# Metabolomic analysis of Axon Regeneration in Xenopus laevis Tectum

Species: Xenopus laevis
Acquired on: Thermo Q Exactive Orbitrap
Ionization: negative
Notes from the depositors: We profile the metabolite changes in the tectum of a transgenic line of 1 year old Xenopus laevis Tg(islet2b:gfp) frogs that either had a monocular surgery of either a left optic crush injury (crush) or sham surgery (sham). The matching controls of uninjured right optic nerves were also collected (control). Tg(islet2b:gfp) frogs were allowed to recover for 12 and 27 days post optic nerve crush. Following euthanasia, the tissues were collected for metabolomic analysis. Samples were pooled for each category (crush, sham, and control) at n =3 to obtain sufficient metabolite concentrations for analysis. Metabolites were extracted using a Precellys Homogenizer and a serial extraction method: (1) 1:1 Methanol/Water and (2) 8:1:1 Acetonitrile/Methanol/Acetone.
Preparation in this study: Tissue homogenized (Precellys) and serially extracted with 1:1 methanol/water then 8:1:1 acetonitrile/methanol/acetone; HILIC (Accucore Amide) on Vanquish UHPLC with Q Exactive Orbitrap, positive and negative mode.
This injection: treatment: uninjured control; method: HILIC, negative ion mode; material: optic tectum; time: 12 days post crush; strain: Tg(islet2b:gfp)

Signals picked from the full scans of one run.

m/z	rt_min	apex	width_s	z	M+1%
441.6816	5.00	4.4e4	5	-	-
439.6844	5.00	4.1e4	4	-	-
187.8605	5.00	3.7e4	14	-	-
94.9239	5.00	3.6e4	8	-	-
182.8961	5.00	3.6e4	12	-	-
128.9586	5.00	2.9e4	7	-	-
189.8575	5.00	2.7e4	6	-	-
413.6503	5.00	2.3e4	7	-	-
162.8348	5.00	2.3e4	5	-	-
223.7984	5.00	2.3e4	6	-	-
411.6533	5.00	1.9e4	6	-	-
174.8642	5.00	1.9e4	14	-	-
443.6787	5.00	1.8e4	7	-	-
181.8385	5.00	1.8e4	8	-	-
87.7181	5.00	1.8e4	6	-	-
125.8719	5.00	1.8e4	7	-	-
415.6474	5.00	1.4e4	7	-	-
789.4523	5.00	1.3e4	9	-	-
258.8192	5.00	1.2e4	7	-	-
789.4327	5.00	1.1e4	5	-	-
139.0010	5.00	9.6e3	7	-	-
316.9482	5.00	9.0e3	7	-	-
87.7144	5.00	8.6e3	8	-	-
240.8553	5.00	7.3e3	10	-	-
465.7188	5.00	7.0e3	6	-	-
177.8460	5.00	6.8e3	9	-	-
87.7163	5.00	6.6e3	14	-	-
636.5383	5.00	6.4e3	8	-	-
454.6772	5.00	5.6e3	5	-	-
179.8414	5.02	5.7e4	3	-	-
161.8491	5.02	5.5e4	5	-	-
203.8440	5.02	4.9e4	8	-	-
163.8462	5.02	4.7e4	7	-	-
169.8733	5.02	3.8e4	13	-	-
180.9725	5.02	3.4e4	7	-	-
211.8306	5.02	3.2e4	9	-	-
195.8166	5.02	2.9e4	7	-	-
157.8623	5.02	2.8e4	7	-	-
224.0772	5.02	2.4e4	13	-	-
206.8399	5.02	2.3e4	8	-	-
